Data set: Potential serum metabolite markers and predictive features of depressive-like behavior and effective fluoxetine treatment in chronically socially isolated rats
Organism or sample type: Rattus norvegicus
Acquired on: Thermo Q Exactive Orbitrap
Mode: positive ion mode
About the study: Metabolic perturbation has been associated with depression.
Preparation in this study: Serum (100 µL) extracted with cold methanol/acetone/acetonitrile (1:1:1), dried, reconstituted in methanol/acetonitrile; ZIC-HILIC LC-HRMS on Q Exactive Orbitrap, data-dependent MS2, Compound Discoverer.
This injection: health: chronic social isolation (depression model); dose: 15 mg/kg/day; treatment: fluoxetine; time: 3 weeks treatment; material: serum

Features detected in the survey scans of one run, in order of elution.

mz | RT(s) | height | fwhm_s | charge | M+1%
96.057 | 966 | 2.6e4 | 72 | - | -
83.076 | 966 | 2.3e4 | 19 | - | -
164.084 | 969 | 1.6e6 | 13 | - | -
93.045 | 969 | 1.1e6 | 10 | - | -
164.090 | 969 | 7.4e5 | 13 | - | -
311.145 | 969 | 6.6e5 | 13 | - | -
187.069 | 969 | 6.0e5 | 16 | - | -
125.015 | 969 | 5.3e5 | 184 | 1 | 10
241.099 | 969 | 5.2e5 | 919 | - | -
111.068 | 969 | 5.0e5 | 13 | - | -
111.055 | 969 | 4.9e5 | 13 | - | -
117.075 | 969 | 4.3e5 | 13 | - | -
112.087 | 969 | 3.4e5 | 13 | - | -
82.052 | 969 | 3.2e5 | 13 | - | -
333.127 | 969 | 3.2e5 | 16 | 1 | 11
110.075 | 969 | 3.1e5 | 13 | - | -
117.082 | 969 | 2.3e5 | 13 | - | -
320.156 | 969 | 2.0e5 | 13 | - | -
138.066 | 969 | 1.9e5 | 16 | - | -
139.050 | 969 | 1.7e5 | 13 | - | -
224.051 | 969 | 1.6e5 | 13 | - | -
256.001 | 969 | 1.5e5 | 13 | - | -
167.092 | 969 | 1.4e5 | 13 | - | -
157.097 | 969 | 1.1e5 | 19 | - | -
107.060 | 969 | 9.4e4 | 13 | - | -
134.071 | 969 | 9.2e4 | 13 | - | -
810.596 | 969 | 7.9e4 | 16 | - | -
365.064 | 969 | 7.5e4 | 16 | - | -
139.086 | 969 | 7.2e4 | 16 | - | -
102.071 | 969 | 6.8e4 | 13 | - | -
159.113 | 969 | 5.6e4 | 16 | - | -
240.028 | 969 | 5.5e4 | 13 | - | -
333.114 | 969 | 5.5e4 | 16 | - | -
279.154 | 969 | 4.3e4 | 20 | - | -
157.006 | 969 | 4.0e4 | 42 | - | -
136.087 | 969 | 3.5e4 | 16 | - | -
149.071 | 969 | 3.5e4 | 23 | - | -
105.044 | 969 | 3.5e4 | 16 | - | -
134.081 | 969 | 2.6e4 | 88 | - | -
156.069 | 972 | 1.1e6 | 10 | - | -
156.082 | 972 | 7.5e5 | 16 | - | -
200.040 | 972 | 5.0e5 | 23 | 1 | 9
218.149 | 972 | 1.8e5 | 16 | - | -
156.054 | 972 | 1.7e5 | 13 | - | -
342.138 | 972 | 1.1e5 | 16 | - | -
118.066 | 972 | 1.1e5 | 13 | - | -
296.115 | 972 | 9.9e4 | 13 | - | -
377.091 | 972 | 8.0e4 | 16 | - | -
118.074 | 972 | 7.2e4 | 20 | - | -
289.150 | 972 | 6.2e4 | 19 | - | -
194.032 | 972 | 5.1e4 | 16 | - | -
121.039 | 972 | 4.8e4 | 16 | - | -
148.097 | 972 | 4.1e4 | 75 | - | -
165.047 | 972 | 3.6e4 | 46 | - | -
139.098 | 972 | 3.4e4 | 65 | - | -
447.271 | 972 | 3.1e4 | 13 | - | -
151.030 | 972 | 3.0e4 | 42 | - | -
128.082 | 972 | 2.9e4 | 211 | - | -
119.060 | 972 | 2.4e4 | 33 | - | -
127.050 | 972 | 2.3e4 | 75 | - | -
64.016 | 975 | 9.9e5 | 36 | - | -
83.069 | 975 | 9.6e4 | 49 | - | -
318.128 | 975 | 4.4e4 | 39 | - | -
81.048 | 975 | 2.5e4 | 36 | - | -
144.102 | 982 | 3.2e5 | 197 | - | -
60.045 | 982 | 2.5e5 | 20 | - | -
130.122 | 982 | 1.0e5 | 10 | - | -
260.171 | 982 | 9.6e4 | 10 | - | -
116.107 | 985 | 1.3e5 | 137 | - | -
253.129 | 985 | 8.0e4 | 20 | - | -
113.107 | 985 | 3.0e4 | 23 | - | -
100.072 | 985 | 2.7e4 | 26 | - | -
115.597 | 985 | 2.5e4 | 16 | - | -
80.037 | 985 | 2.5e4 | 26 | - | -
184.123 | 988 | 9.2e5 | 13 | - | -
84.081 | 988 | 8.7e5 | 36 | - | -
523.341 | 988 | 7.6e5 | 13 | 1 | 26
359.238 | 988 | 6.6e5 | 10 | - | -
697.452 | 988 | 3.1e5 | 13 | 1 | 31
60.056 | 988 | 2.9e5 | 16 | - | -
371.211 | 988 | 2.8e5 | 20 | 1 | 10
131.129 | 988 | 2.8e5 | 16 | - | -
138.105 | 988 | 2.7e5 | 10 | - | -
61.029 | 988 | 1.9e5 | 180 | - | -
179.089 | 988 | 1.7e5 | 16 | - | -
115.086 | 988 | 1.3e5 | 16 | - | -
223.143 | 988 | 1.1e5 | 20 | - | -
270.064 | 988 | 8.9e4 | 13 | - | -
133.097 | 988 | 8.1e4 | 10 | - | -
213.074 | 988 | 5.4e4 | 23 | - | -
165.101 | 988 | 4.6e4 | 49 | - | -
210.057 | 988 | 4.6e4 | 26 | - | -
403.148 | 988 | 3.4e4 | 16 | - | -
105.070 | 988 | 3.1e4 | 59 | - | -
175.112 | 992 | 1.3e6 | 13 | - | -
64.016 | 992 | 9.9e5 | 16 | - | -
175.108 | 992 | 7.6e5 | 13 | - | -
70.065 | 992 | 7.5e5 | 16 | 1 | 9
84.057 | 992 | 6.6e5 | 82 | - | -
114.102 | 992 | 4.7e5 | 13 | - | -
157.108 | 992 | 3.5e5 | 13 | - | -
175.104 | 992 | 3.3e5 | 13 | - | -
60.045 | 992 | 3.3e5 | 36 | - | -
175.092 | 992 | 2.7e5 | 16 | - | -
184.129 | 992 | 2.4e5 | 13 | - | -
122.084 | 992 | 2.1e5 | 16 | - | -
167.104 | 992 | 1.8e5 | 13 | - | -
207.108 | 992 | 1.5e5 | 20 | - | -
275.043 | 992 | 1.2e5 | 16 | - | -
87.078 | 992 | 1.2e5 | 13 | - | -
533.349 | 992 | 1.2e5 | 13 | - | -
292.197 | 992 | 1.1e5 | 13 | - | -
857.124 | 992 | 1.1e5 | 16 | - | -
180.073 | 992 | 7.7e4 | 13 | - | -
857.170 | 992 | 6.9e4 | 13 | - | -
77.070 | 992 | 3.6e4 | 30 | - | -
252.133 | 995 | 1.2e5 | 13 | - | -
83.052 | 995 | 9.6e4 | 39 | - | -
274.186 | 995 | 5.1e4 | 20 | - | -
74.096 | 998 | 1.6e6 | 26 | - | -
126.102 | 998 | 9.6e5 | 13 | 1 | 7
153.066 | 998 | 7.4e5 | 13 | - | -
204.134 | 998 | 4.8e5 | 13 | - | -
171.090 | 998 | 3.7e5 | 13 | - | -
109.076 | 998 | 3.3e5 | 13 | - | -
125.071 | 998 | 2.7e5 | 16 | - | -
124.087 | 998 | 2.5e5 | 13 | - | -
226.116 | 998 | 1.4e5 | 10 | - | -
96.068 | 998 | 1.2e5 | 10 | - | -
135.055 | 998 | 7.7e4 | 13 | - | -
214.646 | 998 | 4.4e4 | 13 | - | -
139.097 | 998 | 2.3e4 | 13 | - | -
70.065 | 1001 | 2.0e5 | 26 | - | -
337.170 | 1001 | 1.9e5 | 26 | - | -
213.120 | 1001 | 1.0e5 | 13 | - | -
125.986 | 1001 | 2.5e4 | 13 | - | -
221.149 | 1005 | 4.9e5 | 16 | - | -
83.058 | 1008 | 3.6e5 | 73 | - | -
209.128 | 1008 | 3.6e5 | 16 | - | -
242.641 | 1008 | 3.3e5 | 20 | 2 | 30
178.058 | 1008 | 5.2e4 | 49 | - | -
179.128 | 1011 | 7.6e5 | 16 | 2 | 26
130.082 | 1011 | 5.9e5 | 13 | - | -
357.249 | 1011 | 4.1e5 | 16 | 1 | 18
227.113 | 1011 | 3.3e5 | 13 | - | -
137.101 | 1011 | 1.2e5 | 20 | - | -
82.065 | 1011 | 5.9e4 | 40 | - | -
484.274 | 1011 | 4.6e4 | 13 | - | -
242.075 | 1011 | 4.3e4 | 46 | - | -
133.031 | 1011 | 3.8e4 | 59 | - | -
191.076 | 1015 | 1.5e6 | 13 | 1 | 6
293.217 | 1015 | 1.4e6 | 13 | 1 | 11
112.075 | 1015 | 8.3e5 | 13 | - | -
169.094 | 1015 | 7.2e5 | 16 | - | -
154.123 | 1015 | 6.0e5 | 13 | - | -
90.094 | 1015 | 5.4e5 | 13 | - | -
102.091 | 1015 | 5.1e5 | 20 | - | -
101.107 | 1015 | 4.4e5 | 13 | - | -
359.163 | 1015 | 3.2e5 | 13 | - | -
67.042 | 1015 | 2.8e5 | 92 | - | -
136.100 | 1015 | 2.6e5 | 13 | - | -
399.143 | 1015 | 2.6e5 | 20 | 1 | 13
369.248 | 1015 | 2.5e5 | 16 | - | -
111.091 | 1015 | 2.3e5 | 13 | - | -
315.199 | 1015 | 1.8e5 | 16 | - | -
154.130 | 1015 | 1.6e5 | 13 | - | -
272.171 | 1015 | 1.5e5 | 13 | - | -
524.370 | 1015 | 1.5e5 | 26 | - | -
67.054 | 1015 | 1.1e5 | 13 | - | -
527.250 | 1015 | 1.0e5 | 13 | - | -
215.087 | 1015 | 1.0e5 | 13 | - | -
85.065 | 1015 | 9.6e4 | 13 | - | -
315.187 | 1015 | 9.2e4 | 13 | - | -
301.231 | 1015 | 8.9e4 | 13 | - | -
113.059 | 1015 | 8.2e4 | 13 | - | -
85.078 | 1015 | 8.0e4 | 16 | - | -
142.086 | 1015 | 7.7e4 | 112 | - | -
106.065 | 1015 | 6.0e4 | 13 | - | -
337.180 | 1015 | 5.9e4 | 16 | - | -
140.081 | 1015 | 5.1e4 | 23 | - | -
173.128 | 1015 | 4.5e4 | 43 | - | -
189.046 | 1015 | 4.5e4 | 129 | - | -
760.579 | 1015 | 4.0e4 | 23 | - | -
759.569 | 1015 | 3.5e4 | 138 | - | -
376.320 | 1015 | 3.1e4 | 231 | - | -
247.037 | 1018 | 7.9e5 | 13 | - | -
347.137 | 1018 | 5.9e5 | 13 | - | -
60.045 | 1018 | 2.7e5 | 13 | - | -
258.109 | 1018 | 1.9e5 | 16 | - | -
369.118 | 1018 | 1.3e5 | 16 | - | -
155.118 | 1018 | 1.0e5 | 816 | - | -
239.148 | 1018 | 5.6e4 | 109 | - | -
185.630 | 1018 | 4.1e4 | 16 | - | -
75.055 | 1018 | 2.9e4 | 184 | - | -
147.084 | 1018 | 2.6e4 | 188 | - | -
632.814 | 1018 | 2.6e4 | 122 | - | -
197.000 | 1021 | 1.6e6 | 13 | - | -
154.990 | 1021 | 1.2e6 | 10 | - | -
144.982 | 1021 | 8.7e5 | 16 | - | -
138.995 | 1021 | 6.4e5 | 10 | - | -
